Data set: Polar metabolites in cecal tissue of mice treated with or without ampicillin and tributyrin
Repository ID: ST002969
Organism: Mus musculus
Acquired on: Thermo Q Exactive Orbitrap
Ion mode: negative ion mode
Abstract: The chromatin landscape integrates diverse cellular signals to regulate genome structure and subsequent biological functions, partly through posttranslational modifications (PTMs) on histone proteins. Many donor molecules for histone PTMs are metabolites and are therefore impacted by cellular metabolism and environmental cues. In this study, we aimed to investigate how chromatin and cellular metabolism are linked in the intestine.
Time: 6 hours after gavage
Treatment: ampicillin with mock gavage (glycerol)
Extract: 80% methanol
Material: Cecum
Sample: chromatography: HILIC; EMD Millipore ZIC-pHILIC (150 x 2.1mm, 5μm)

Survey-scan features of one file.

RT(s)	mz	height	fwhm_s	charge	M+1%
885	538.083	6.6e4	14	-	-
885	699.220	6.6e4	18	1	32
885	473.151	6.4e4	18	1	19
885	496.146	5.7e4	16	-	-
885	442.109	5.6e4	14	-	-
886	293.099	4.7e5	18	1	14
886	84.009	4.0e5	184	-	-
886	173.045	2.6e5	16	-	-
886	108.043	2.3e5	18	-	-
886	72.994	2.0e5	14	-	-
886	78.959	1.7e5	14	-	-
886	203.067	1.0e5	35	-	-
886	96.046	5.2e4	16	-	-
886	140.012	4.9e4	13	-	-
887	718.218	3.7e5	14	1	25
887	483.043	1.6e5	26	1	16
887	640.163	1.1e5	11	1	22
887	583.113	9.1e4	11	1	20
887	471.070	6.6e4	18	1	18
887	495.155	5.0e4	16	-	-
888	382.550	4.7e5	14	2	27
888	189.004	2.7e5	16	-	-
888	72.009	2.0e5	20	-	-
888	390.080	1.4e5	13	-	-
888	303.062	9.8e4	13	-	-
888	349.058	6.2e4	16	-	-
888	415.145	5.6e4	14	-	-
888	693.119	4.6e5	11	1	27
888	838.134	2.0e5	11	1	34
888	597.056	1.2e5	18	1	28
888	686.142	9.7e4	18	1	34
888	441.142	9.2e4	16	1	19
888	762.209	7.8e4	13	1	27
888	482.046	7.1e4	26	-	-
888	688.173	6.6e4	13	1	27
890	59.014	4.6e5	20	-	-
890	365.036	1.0e5	15	-	-
890	249.055	7.9e4	13	-	-
890	175.100	7.1e4	7	-	-
890	241.012	6.8e4	16	-	-
890	850.225	2.7e5	13	1	37
890	593.117	8.5e4	29	-	-
890	591.178	6.7e4	16	1	24
892	112.988	4.7e5	7	-	-
892	367.052	3.6e5	22	1	13
892	102.020	2.6e5	22	-	-
892	126.031	2.1e5	201	-	-
892	72.993	1.8e5	13	-	-
892	174.013	7.9e4	20	-	-
892	91.029	6.9e4	48	-	-
892	266.088	5.8e4	20	-	-
892	679.194	1.5e5	13	1	27
892	563.087	1.5e5	15	1	23
892	530.074	9.8e4	11	1	18
892	562.091	8.3e4	15	-	-
892	543.116	5.3e4	20	-	-
894	111.009	4.5e5	9	1	8
894	190.036	4.4e5	20	-	-
894	113.024	2.3e5	20	-	-
894	393.048	1.9e5	16	-	-
894	374.041	1.8e5	13	-	-
894	174.950	9.6e4	7	-	-
894	342.087	8.3e4	22	-	-
894	357.027	8.2e4	15	-	-
894	391.033	7.4e4	11	-	-
894	386.130	5.3e4	22	-	-
894	521.132	3.6e5	11	1	17
894	687.180	8.9e4	18	-	-
894	529.118	8.7e4	11	1	17
894	632.205	8.7e4	20	1	29
894	675.122	7.9e4	9	1	20
895	200.025	4.1e5	16	-	-
895	278.998	2.2e5	18	-	-
895	385.062	2.2e5	20	1	17
895	377.053	9.8e4	20	-	-
895	127.004	5.8e4	15	-	-
895	392.052	5.1e4	15	-	-
896	573.091	4.7e5	15	1	25
896	572.094	1.2e5	15	-	-
896	543.061	1.2e5	11	1	27
897	72.994	3.0e5	17	-	-
897	229.016	9.4e4	18	-	-
897	100.004	8.7e4	122	-	-
897	56.998	5.2e4	15	-	-
898	463.016	1.6e5	13	1	18
898	462.020	8.4e4	13	-	-
898	481.101	8.2e4	22	-	-
898	565.106	7.6e4	13	1	25
899	111.009	4.7e5	20	-	-
899	389.072	1.8e5	18	-	-
899	143.046	1.1e5	15	-	-
899	236.041	7.7e4	18	-	-
899	278.002	7.2e4	16	-	-
899	56.749	6.6e4	13	-	-
899	105.019	6.5e4	7	-	-
899	152.535	5.2e4	15	-	-
899	490.094	3.6e5	13	1	21
899	635.144	3.0e5	15	1	23
899	651.117	1.2e5	17	1	26
899	482.109	1.1e5	15	1	19
